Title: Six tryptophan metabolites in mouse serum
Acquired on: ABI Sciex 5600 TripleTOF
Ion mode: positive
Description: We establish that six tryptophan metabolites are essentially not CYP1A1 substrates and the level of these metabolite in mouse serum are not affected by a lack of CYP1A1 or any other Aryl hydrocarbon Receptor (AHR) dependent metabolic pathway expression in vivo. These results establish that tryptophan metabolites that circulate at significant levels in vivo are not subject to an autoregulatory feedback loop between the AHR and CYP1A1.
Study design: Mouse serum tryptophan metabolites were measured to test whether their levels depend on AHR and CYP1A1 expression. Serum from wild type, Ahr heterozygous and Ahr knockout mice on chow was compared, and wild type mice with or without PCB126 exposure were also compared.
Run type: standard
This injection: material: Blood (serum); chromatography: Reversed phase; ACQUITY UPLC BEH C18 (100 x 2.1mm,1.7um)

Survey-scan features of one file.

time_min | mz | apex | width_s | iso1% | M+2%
2.73 | 187.9223 | 2.2e2 | 12 | - | -
2.73 | 195.9124 | 2.2e2 | 97 | - | -
2.73 | 275.1630 | 2.0e2 | 14 | - | -
2.73 | 298.8581 | 1.7e2 | 26 | - | -
2.73 | 332.2129 | 1.4e2 | 24 | - | -
2.73 | 329.1602 | 1.4e2 | 14 | - | -
2.73 | 505.3315 | 1.3e2 | 17 | - | -
2.73 | 172.9564 | 1.2e2 | 26 | - | -
2.77 | 236.9384 | 4.2e2 | 21 | - | -
2.77 | 182.9844 | 2.8e2 | 31 | - | -
2.77 | 185.0764 | 2.3e2 | 12 | - | -
2.77 | 191.9398 | 1.9e2 | 21 | - | -
2.77 | 131.9671 | 1.8e2 | 95 | - | -
2.77 | 327.1781 | 1.7e2 | 24 | - | -
2.77 | 171.0625 | 1.3e2 | 19 | - | -
2.77 | 161.0961 | 1.1e2 | 45 | - | -
2.77 | 136.9234 | 8.8e1 | 29 | - | -
2.81 | 75.0444 | 1.4e2 | 24 | - | -
2.81 | 395.2635 | 1.3e2 | 26 | - | -
2.81 | 371.3149 | 1.0e2 | 74 | - | -
2.81 | 384.3053 | 7.1e1 | 29 | - | -
2.81 | 164.9197 | 5.2e1 | 17 | - | -
2.85 | 251.1851 | 1.1e2 | 48 | - | -
2.85 | 157.9656 | 6.0e1 | 64 | - | -
2.89 | 366.1459 | 1.0e3 | 7 | - | -
2.89 | 194.1174 | 3.3e2 | 10 | - | -
2.89 | 293.1965 | 7.6e1 | 19 | - | -
2.89 | 146.9363 | 5.1e1 | 29 | - | -
2.89 | 239.1629 | 4.9e1 | 24 | - | -
2.93 | 116.0701 | 1.1e2 | 52 | - | -
2.93 | 153.0901 | 6.1e1 | 14 | - | -
2.93 | 280.2116 | 5.7e1 | 10 | - | -
2.93 | 263.8985 | 4.6e1 | 19 | - | -
2.97 | 351.2379 | 2.6e2 | 12 | - | -
2.97 | 173.0794 | 2.6e2 | 10 | - | -
2.97 | 219.9002 | 2.3e2 | 10 | - | -
2.97 | 355.0701 | 2.2e2 | 10 | - | -
2.97 | 193.9228 | 2.0e2 | 7 | - | -
2.97 | 191.9348 | 1.9e2 | 14 | - | -
2.97 | 69.0108 | 1.6e2 | 10 | - | -
2.97 | 307.0842 | 1.6e2 | 7 | - | -
2.97 | 155.0662 | 1.6e2 | 12 | - | -
2.97 | 145.9542 | 1.5e2 | 88 | - | -
2.97 | 185.9227 | 1.5e2 | 10 | - | -
2.97 | 144.9581 | 1.5e2 | 21 | - | -
2.97 | 272.1547 | 1.1e2 | 12 | - | -
2.97 | 245.0975 | 1.1e2 | 24 | - | -
2.97 | 95.9736 | 8.0e1 | 40 | - | -
2.97 | 185.1151 | 7.9e1 | 74 | - | -
2.97 | 123.0800 | 7.7e1 | 26 | - | -
2.97 | 118.9404 | 7.6e1 | 14 | - | -
2.97 | 89.5070 | 7.1e1 | 43 | - | -
2.97 | 258.2503 | 7.0e1 | 17 | - | -
2.97 | 278.8965 | 7.0e1 | 10 | - | -
2.97 | 73.5317 | 6.0e1 | 76 | - | -
2.97 | 139.9874 | 5.5e1 | 31 | - | -
3.01 | 247.8937 | 1.0e2 | 24 | - | -
3.05 | 221.0922 | 3.5e2 | 7 | - | -
3.05 | 184.0585 | 1.1e2 | 52 | - | -
3.09 | 195.1000 | 7.3e1 | 36 | - | -
3.13 | 373.2200 | 2.5e2 | 164 | - | -
3.13 | 258.8862 | 2.5e2 | 38 | - | -
3.13 | 183.0631 | 1.3e2 | 26 | - | -
3.13 | 401.2141 | 1.3e2 | 12 | - | -
3.13 | 296.8602 | 1.2e2 | 19 | - | -
3.13 | 201.8877 | 7.9e1 | 14 | - | -
3.13 | 153.1272 | 7.5e1 | 67 | - | -
3.13 | 276.1188 | 7.3e1 | 24 | - | -
3.13 | 94.9649 | 6.7e1 | 45 | - | -
3.13 | 171.0991 | 6.5e1 | 81 | - | -
3.13 | 165.0895 | 6.4e1 | 24 | - | -
3.13 | 186.9257 | 4.7e1 | 31 | - | -
3.13 | 525.3647 | 3.9e1 | 17 | - | -
3.17 | 140.0678 | 5.7e2 | 128 | - | -
3.17 | 89.9396 | 4.6e2 | 81 | - | -
3.17 | 256.0804 | 2.8e2 | 10 | - | -
3.17 | 122.0958 | 2.6e2 | 21 | - | -
3.17 | 153.0533 | 2.5e2 | 10 | - | -
3.17 | 171.9934 | 2.3e2 | 12 | - | -
3.17 | 136.0746 | 2.2e2 | 12 | - | -
3.17 | 274.1715 | 1.9e2 | 10 | - | -
3.17 | 293.8529 | 1.7e2 | 19 | - | -
3.17 | 304.8889 | 1.6e2 | 24 | - | -
3.17 | 279.8654 | 1.5e2 | 10 | - | -
3.17 | 110.9600 | 1.5e2 | 48 | - | -
3.17 | 155.0014 | 1.4e2 | 19 | - | -
3.17 | 85.9409 | 1.4e2 | 12 | - | -
3.17 | 295.8497 | 1.3e2 | 17 | - | -
3.17 | 56.0497 | 1.3e2 | 36 | - | -
3.17 | 156.0421 | 1.3e2 | 26 | - | -
3.17 | 83.9401 | 1.0e2 | 24 | - | -
3.17 | 363.0746 | 9.8e1 | 38 | - | -
3.17 | 187.0861 | 9.1e1 | 10 | - | -
3.17 | 118.9384 | 8.4e1 | 40 | - | -
3.17 | 387.1993 | 7.6e1 | 43 | - | -
3.17 | 183.9239 | 7.0e1 | 21 | - | -
3.17 | 255.8329 | 6.2e1 | 14 | - | -
3.17 | 130.1586 | 5.9e1 | 31 | - | -
3.17 | 135.9262 | 4.5e1 | 21 | - | -
3.21 | 160.0755 | 3.0e2 | 10 | - | -
3.21 | 223.9888 | 7.8e1 | 40 | - | -
3.21 | 234.0962 | 7.7e1 | 40 | - | -
3.21 | 108.0807 | 5.1e1 | 52 | - | -
3.21 | 67.8033 | 4.2e1 | 26 | - | -
3.25 | 202.0476 | 3.2e2 | 14 | - | -
3.25 | 180.0654 | 1.8e2 | 24 | - | -
3.29 | 126.9659 | 1.4e2 | 62 | - | -
3.29 | 414.2711 | 7.4e1 | 12 | - | -
3.29 | 286.8311 | 5.8e1 | 14 | - | -
3.29 | 288.9202 | 4.7e1 | 33 | - | -
3.29 | 139.0756 | 4.4e1 | 24 | - | -
3.33 | 361.2352 | 1.3e2 | 14 | - | -
3.33 | 384.3092 | 1.2e2 | 12 | - | -
3.33 | 178.1229 | 1.1e2 | 24 | - | -
3.33 | 355.1093 | 7.9e1 | 33 | - | -
3.33 | 215.0675 | 7.8e1 | 17 | - | -
3.33 | 193.1210 | 7.4e1 | 19 | - | -
3.33 | 231.0832 | 6.1e1 | 24 | - | -
3.33 | 64.0000 | 5.5e1 | 21 | - | -
3.33 | 246.8620 | 5.4e1 | 29 | - | -
3.33 | 121.0644 | 4.8e1 | 29 | - | -
3.33 | 117.9571 | 4.1e1 | 14 | - | -
3.37 | 392.2866 | 4.4e2 | 10 | - | -
3.37 | 372.1028 | 3.7e2 | 10 | - | -
3.37 | 329.1943 | 3.7e2 | 36 | - | -
3.37 | 359.2039 | 3.0e2 | 14 | - | -
3.37 | 297.1067 | 2.5e2 | 12 | - | -
3.37 | 358.2009 | 2.4e2 | 10 | - | -
3.37 | 313.1627 | 2.4e2 | 14 | - | -
3.37 | 445.1193 | 1.9e2 | 21 | - | -
3.37 | 181.0821 | 1.8e2 | 12 | - | -
3.37 | 278.8897 | 1.6e2 | 12 | - | -
3.37 | 445.2767 | 1.3e2 | 12 | - | -
3.37 | 151.0350 | 1.3e2 | 19 | - | -
3.37 | 489.3027 | 1.1e2 | 26 | - | -
3.37 | 483.3551 | 1.1e2 | 21 | - | -
3.37 | 135.9457 | 1.1e2 | 12 | - | -
3.37 | 249.1842 | 9.7e1 | 24 | - | -
3.37 | 235.1665 | 9.4e1 | 24 | - | -
3.37 | 201.0752 | 8.7e1 | 31 | - | -
3.37 | 107.9494 | 8.3e1 | 21 | - | -
3.37 | 269.0734 | 8.1e1 | 21 | - | -
3.37 | 158.1530 | 8.0e1 | 59 | - | -
3.37 | 195.1207 | 7.7e1 | 17 | - | -
3.37 | 228.0851 | 7.4e1 | 14 | - | -
3.37 | 369.1956 | 6.7e1 | 24 | - | -
3.41 | 217.1041 | 9.5e2 | 10 | - | -
3.41 | 385.1196 | 9.5e1 | 17 | - | -
3.41 | 271.0306 | 8.9e1 | 24 | - | -
3.41 | 53.9397 | 6.8e1 | 17 | - | -
3.41 | 301.1410 | 5.4e1 | 19 | - | -
3.41 | 519.1369 | 5.0e1 | 17 | - | -
3.45 | 301.0733 | 6.4e1 | 24 | - | -
3.45 | 108.9610 | 4.9e1 | 45 | - | -
3.49 | 171.0626 | 8.9e1 | 36 | - | -
3.49 | 233.0769 | 8.3e1 | 21 | - | -
3.49 | 269.1370 | 6.2e1 | 26 | - | -
3.53 | 239.0893 | 1.1e2 | 78 | - | -
3.53 | 249.1821 | 1.1e2 | 38 | - | -
3.53 | 275.1624 | 9.8e1 | 24 | - | -
3.53 | 111.9683 | 7.5e1 | 38 | - | -
3.53 | 123.9649 | 6.2e1 | 45 | - | -
3.53 | 84.9944 | 4.7e1 | 43 | - | -
3.53 | 153.0897 | 4.5e1 | 24 | - | -
3.57 | 255.0584 | 1.2e3 | 24 | 20 | -
3.57 | 139.9619 | 3.6e2 | 10 | - | -
3.57 | 417.2453 | 2.6e2 | 10 | - | -
3.57 | 309.2276 | 2.4e2 | 38 | - | -
3.57 | 163.0748 | 2.2e2 | 24 | - | -
3.57 | 160.9626 | 2.0e2 | 10 | - | -
3.57 | 140.9607 | 1.8e2 | 7 | - | -
3.57 | 336.1296 | 1.8e2 | 19 | - | -
3.57 | 187.0711 | 1.8e2 | 21 | - | -
3.57 | 214.9157 | 1.5e2 | 10 | - | -
3.57 | 314.9058 | 1.4e2 | 10 | - | -
3.57 | 360.2056 | 1.1e2 | 14 | - | -
3.57 | 436.3416 | 1.1e2 | 10 | - | -
3.57 | 184.9243 | 1.0e2 | 14 | - | -
3.57 | 365.1362 | 9.8e1 | 33 | - | -
3.57 | 247.8936 | 8.1e1 | 17 | - | -
3.57 | 144.9829 | 7.7e1 | 26 | - | -
3.57 | 109.9433 | 6.7e1 | 19 | - | -
3.57 | 262.9133 | 6.2e1 | 17 | - | -
3.57 | 132.9641 | 5.9e1 | 14 | - | -
3.61 | 226.9523 | 6.5e1 | 40 | - | -
3.61 | 426.3088 | 4.2e1 | 26 | - | -
3.68 | 178.0504 | 6.2e2 | 10 | - | -
3.72 | 132.0437 | 9.1e2 | 10 | - | -
3.72 | 220.0241 | 5.2e2 | 7 | - | -
3.72 | 242.0058 | 2.7e2 | 7 | - | -
3.72 | 431.2618 | 2.1e2 | 33 | - | -
3.72 | 241.8843 | 2.1e2 | 36 | - | -
3.72 | 357.1872 | 2.0e2 | 12 | - | -
3.72 | 203.0495 | 1.4e2 | 19 | - | -
3.72 | 316.1816 | 1.4e2 | 29 | - | -
3.72 | 91.0542 | 1.1e2 | 14 | - | -
3.72 | 80.0494 | 8.7e1 | 135 | - | -
3.76 | 142.9618 | 3.3e2 | 26 | - | -
3.76 | 197.0783 | 3.1e2 | 88 | - | -
3.76 | 184.9855 | 2.7e2 | 12 | - | -
3.76 | 329.1964 | 2.1e2 | 50 | - | -
3.76 | 371.2070 | 2.0e2 | 21 | - | -
3.76 | 115.0751 | 2.0e2 | 14 | - | -
3.76 | 447.2923 | 1.2e2 | 52 | - | -
3.76 | 98.9840 | 1.2e2 | 14 | - | -
3.76 | 139.1112 | 8.0e1 | 24 | - | -
3.76 | 80.9455 | 5.9e1 | 33 | - | -
3.76 | 60.0802 | 5.1e1 | 21 | - | -
3.80 | 303.8840 | 2.4e2 | 12 | - | -
3.80 | 140.9924 | 2.4e2 | 17 | - | -
3.80 | 467.3228 | 1.6e2 | 14 | - | -
3.80 | 155.0678 | 1.5e2 | 17 | - | -
3.80 | 185.9228 | 1.4e2 | 17 | - | -
3.80 | 239.0880 | 1.1e2 | 14 | - | -
3.80 | 369.1945 | 8.3e1 | 17 | - | -
3.80 | 179.0658 | 7.7e1 | 38 | - | -
3.80 | 73.5314 | 5.8e1 | 17 | - | -
3.80 | 278.8968 | 5.4e1 | 31 | - | -
3.84 | 313.1435 | 1.4e2 | 55 | - | -
3.84 | 209.9432 | 9.0e1 | 14 | - | -
3.84 | 186.9817 | 7.0e1 | 19 | - | -
3.84 | 63.9984 | 4.8e1 | 14 | - | -
3.88 | 184.0578 | 1.2e2 | 17 | - | -
3.88 | 161.9711 | 1.2e2 | 12 | - | -
3.88 | 425.3117 | 1.0e2 | 48 | - | -
3.88 | 183.9276 | 5.9e1 | 14 | - | -
3.92 | 301.1620 | 2.5e2 | 78 | - | -
3.92 | 327.1796 | 1.3e2 | 14 | - | -
3.92 | 183.1003 | 1.2e2 | 17 | - | -
3.92 | 395.2648 | 1.0e2 | 29 | - | -
3.92 | 130.1585 | 5.9e1 | 17 | - | -
3.96 | 236.9400 | 2.9e2 | 29 | - | -
3.96 | 234.0976 | 2.5e2 | 14 | - | -
3.96 | 193.9243 | 2.3e2 | 14 | - | -
3.96 | 181.9252 | 1.7e2 | 12 | - | -
3.96 | 272.8817 | 1.7e2 | 14 | - | -
3.96 | 355.1101 | 1.5e2 | 17 | - | -
3.96 | 129.0535 | 1.2e2 | 24 | - | -
3.96 | 91.0137 | 1.1e2 | 21 | - | -
3.96 | 201.0763 | 1.1e2 | 14 | - | -
3.96 | 90.5066 | 9.7e1 | 69 | - | -
3.96 | 123.0804 | 8.1e1 | 14 | - | -
3.96 | 141.0697 | 6.7e1 | 10 | - | -
3.96 | 140.9605 | 6.7e1 | 14 | - | -
4.00 | 178.1225 | 6.7e1 | 14 | - | -
4.00 | 108.9610 | 5.4e1 | 17 | - | -
4.04 | 171.1002 | 1.2e2 | 17 | - | -
4.04 | 56.0494 | 7.8e1 | 17 | - | -
4.04 | 336.1304 | 7.7e1 | 12 | - | -
4.04 | 329.1569 | 7.7e1 | 14 | - | -
4.04 | 113.0601 | 5.7e1 | 64 | - | -
4.08 | 157.0831 | 6.3e2 | 12 | - | -
4.12 | 204.0975 | 8.7e1 | 17 | - | -
4.16 | 228.0272 | 1.1e3 | 7 | - | -
4.16 | 172.0387 | 9.8e2 | 10 | - | -
4.16 | 188.0340 | 9.1e2 | 12 | - | -
4.16 | 145.0480 | 8.5e2 | 7 | - | -
4.16 | 133.0509 | 3.9e2 | 7 | - | -
4.16 | 160.0404 | 3.3e2 | 10 | - | -
4.16 | 373.2194 | 3.0e2 | 17 | - | -
4.16 | 341.0926 | 2.7e2 | 10 | - | -
4.16 | 281.0522 | 1.8e2 | 19 | - | -
4.16 | 258.8852 | 1.4e2 | 24 | - | -
4.16 | 134.0815 | 1.1e2 | 26 | - | -
4.16 | 109.9439 | 8.0e1 | 26 | - | -
4.20 | 351.0986 | 4.5e2 | 14 | - | -
4.20 | 241.1058 | 2.4e2 | 17 | - | -
4.20 | 102.0921 | 2.2e2 | 17 | - | -
4.20 | 245.0974 | 2.0e2 | 21 | - | -
4.20 | 67.9985 | 1.8e2 | 21 | - | -
4.20 | 181.0841 | 1.7e2 | 29 | - | -
4.20 | 101.0599 | 1.7e2 | 12 | - | -
4.20 | 214.9159 | 1.2e2 | 19 | - | -
4.20 | 125.9637 | 9.4e1 | 24 | - | -
4.20 | 109.1004 | 8.7e1 | 31 | - | -
4.20 | 371.3163 | 7.5e1 | 40 | - | -
4.24 | 190.9340 | 4.2e2 | 14 | - | -
4.24 | 351.2341 | 2.2e2 | 14 | - | -
4.24 | 373.1004 | 2.0e2 | 19 | - | -
4.24 | 126.9600 | 1.9e2 | 24 | - | -
4.24 | 409.2803 | 1.8e2 | 38 | - | -
4.24 | 111.0096 | 1.8e2 | 17 | - | -
4.24 | 371.2036 | 9.5e1 | 59 | - | -
4.28 | 139.0749 | 7.3e1 | 38 | - | -
4.32 | 114.0915 | 3.3e2 | 21 | - | -
4.32 | 293.1961 | 2.4e2 | 12 | - | -
4.32 | 387.2352 | 1.8e2 | 43 | - | -
4.32 | 275.8874 | 1.7e2 | 38 | - | -
4.32 | 185.1155 | 1.2e2 | 14 | - | -
4.32 | 52.0059 | 1.1e2 | 21 | - | -
4.32 | 225.9147 | 7.8e1 | 43 | - | -
4.36 | 128.9702 | 3.0e2 | 14 | - | -
4.36 | 184.0586 | 2.8e2 | 12 | - | -
4.36 | 234.0982 | 1.1e2 | 17 | - | -
4.36 | 274.1704 | 1.1e2 | 62 | - | -
4.36 | 111.9676 | 8.5e1 | 14 | - | -
4.36 | 272.1545 | 7.1e1 | 26 | - | -
4.40 | 161.9683 | 4.7e1 | 21 | - | -
4.44 | 188.0704 | 8.8e1 | 19 | - | -
4.48 | 225.1101 | 1.8e2 | 10 | - | -
4.48 | 158.1541 | 8.6e1 | 17 | - | -
4.48 | 54.4973 | 6.5e1 | 48 | - | -
4.48 | 221.1531 | 4.8e1 | 26 | - | -
4.48 | 193.1215 | 4.7e1 | 12 | - | -
4.48 | 67.5227 | 4.4e1 | 21 | - | -
4.52 | 255.0591 | 2.9e2 | 52 | - | -
4.52 | 293.1932 | 1.8e2 | 12 | - | -
4.52 | 417.2458 | 1.8e2 | 12 | - | -
4.52 | 392.2874 | 1.7e2 | 57 | - | -
4.52 | 241.8839 | 1.4e2 | 21 | - | -
4.52 | 289.1219 | 1.3e2 | 7 | - | -
4.52 | 337.1095 | 1.3e2 | 14 | - | -
4.52 | 144.9826 | 1.2e2 | 21 | - | -
4.52 | 275.1622 | 1.1e2 | 29 | - | -
4.52 | 199.9269 | 9.0e1 | 14 | - | -
4.52 | 257.0982 | 8.4e1 | 26 | - | -
4.52 | 401.2175 | 8.1e1 | 21 | - | -
4.52 | 81.0685 | 7.3e1 | 17 | - | -
4.52 | 387.2009 | 6.3e1 | 33 | - | -
4.56 | 336.1290 | 1.7e2 | 24 | - | -
4.56 | 173.0792 | 1.2e2 | 29 | - | -
4.56 | 151.0349 | 1.2e2 | 14 | - | -
4.56 | 425.3097 | 7.9e1 | 12 | - | -
4.56 | 69.0441 | 6.5e1 | 59 | - | -
4.56 | 193.0827 | 6.2e1 | 19 | - | -
4.56 | 167.0675 | 5.6e1 | 12 | - | -
4.56 | 186.9805 | 5.2e1 | 17 | - | -
4.56 | 127.0750 | 5.0e1 | 12 | - | -
4.56 | 109.1011 | 4.2e1 | 10 | - | -
4.60 | 146.0597 | 8.6e2 | 7 | - | -
4.60 | 283.1747 | 2.7e2 | 10 | - | -
4.60 | 251.1852 | 7.3e1 | 24 | - | -
4.63 | 151.1107 | 5.7e1 | 12 | - | -
4.63 | 101.0592 | 5.4e1 | 40 | - | -
4.67 | 207.0633 | 2.0e2 | 19 | - | -
4.67 | 345.1848 | 1.1e2 | 17 | - | -
4.67 | 235.1682 | 9.6e1 | 14 | - | -
4.67 | 98.9837 | 6.4e1 | 50 | - | -
4.67 | 75.0437 | 5.8e1 | 43 | - | -
4.71 | 130.1586 | 3.6e2 | 10 | - | -
4.71 | 185.0792 | 2.6e2 | 43 | - | -
4.71 | 149.0232 | 2.0e2 | 26 | - | -
4.71 | 285.2794 | 1.6e2 | 24 | - | -
4.71 | 155.0670 | 1.6e2 | 43 | - | -
4.71 | 161.0956 | 1.3e2 | 33 | - | -
4.71 | 83.9403 | 1.1e2 | 12 | - | -
4.71 | 234.9431 | 1.1e2 | 36 | - | -
4.71 | 299.1093 | 9.9e1 | 14 | - | -
4.71 | 269.1375 | 8.8e1 | 48 | - | -
4.71 | 167.1061 | 6.1e1 | 21 | - | -
4.71 | 141.0704 | 5.2e1 | 36 | - | -
4.71 | 125.0598 | 4.2e1 | 24 | - | -
4.75 | 351.0993 | 1.6e2 | 19 | - | -
4.75 | 275.8915 | 1.6e2 | 17 | - | -
4.75 | 160.9630 | 1.5e2 | 14 | - | -
4.75 | 158.0038 | 1.4e2 | 19 | - | -
4.75 | 123.9649 | 1.3e2 | 12 | - | -
4.75 | 69.9934 | 1.2e2 | 12 | - | -
4.75 | 272.8776 | 1.2e2 | 14 | - | -
4.75 | 179.0668 | 1.1e2 | 33 | - | -
4.75 | 447.2929 | 1.1e2 | 36 | - | -
4.75 | 97.9996 | 9.6e1 | 29 | - | -
4.75 | 109.9431 | 8.6e1 | 38 | - | -
4.75 | 301.1389 | 8.4e1 | 14 | - | -
4.75 | 117.9578 | 7.0e1 | 14 | - | -
4.75 | 207.0989 | 5.9e1 | 12 | - | -
4.75 | 183.1012 | 5.8e1 | 48 | - | -
4.79 | 223.0961 | 6.3e1 | 19 | - | -
4.79 | 289.2020 | 4.4e1 | 21 | - | -
4.83 | 138.9720 | 7.6e1 | 17 | - | -
4.87 | 381.1067 | 5.2e2 | 17 | - | -
4.87 | 185.9226 | 7.3e1 | 52 | - | -
4.87 | 107.9491 | 5.1e1 | 43 | - | -
4.87 | 184.9256 | 4.9e1 | 26 | - | -
4.87 | 246.8646 | 4.8e1 | 21 | - | -
4.91 | 275.8876 | 1.5e2 | 14 | - | -
4.91 | 341.0925 | 1.2e2 | 31 | - | -
4.91 | 251.1870 | 1.0e2 | 24 | - | -
4.91 | 111.9680 | 9.3e1 | 31 | - | -
4.91 | 219.8982 | 8.2e1 | 62 | - | -
4.91 | 301.0767 | 7.3e1 | 24 | - | -
4.91 | 309.2025 | 7.0e1 | 19 | - | -
4.91 | 419.3157 | 7.0e1 | 19 | - | -
4.91 | 229.0673 | 6.9e1 | 17 | - | -
4.91 | 99.9782 | 6.5e1 | 19 | - | -
4.91 | 229.1056 | 5.8e1 | 24 | - | -
4.95 | 118.0859 | 5.3e2 | 221 | - | -
4.95 | 293.8555 | 2.3e2 | 43 | - | -
4.95 | 384.3080 | 1.9e2 | 12 | - | -
4.95 | 489.3049 | 1.8e2 | 10 | - | -
4.95 | 305.1588 | 1.8e2 | 17 | - | -
4.95 | 257.1002 | 1.7e2 | 24 | - | -
4.95 | 99.9691 | 1.5e2 | 12 | - | -
4.95 | 139.0741 | 1.5e2 | 12 | - | -
4.95 | 151.1110 | 1.3e2 | 17 | - | -
4.95 | 372.1020 | 1.1e2 | 31 | - | -
4.95 | 121.9670 | 1.0e2 | 14 | - | -
4.95 | 249.1850 | 1.0e2 | 52 | - | -
4.95 | 453.3028 | 1.0e2 | 31 | - | -
4.95 | 153.0908 | 8.8e1 | 21 | - | -
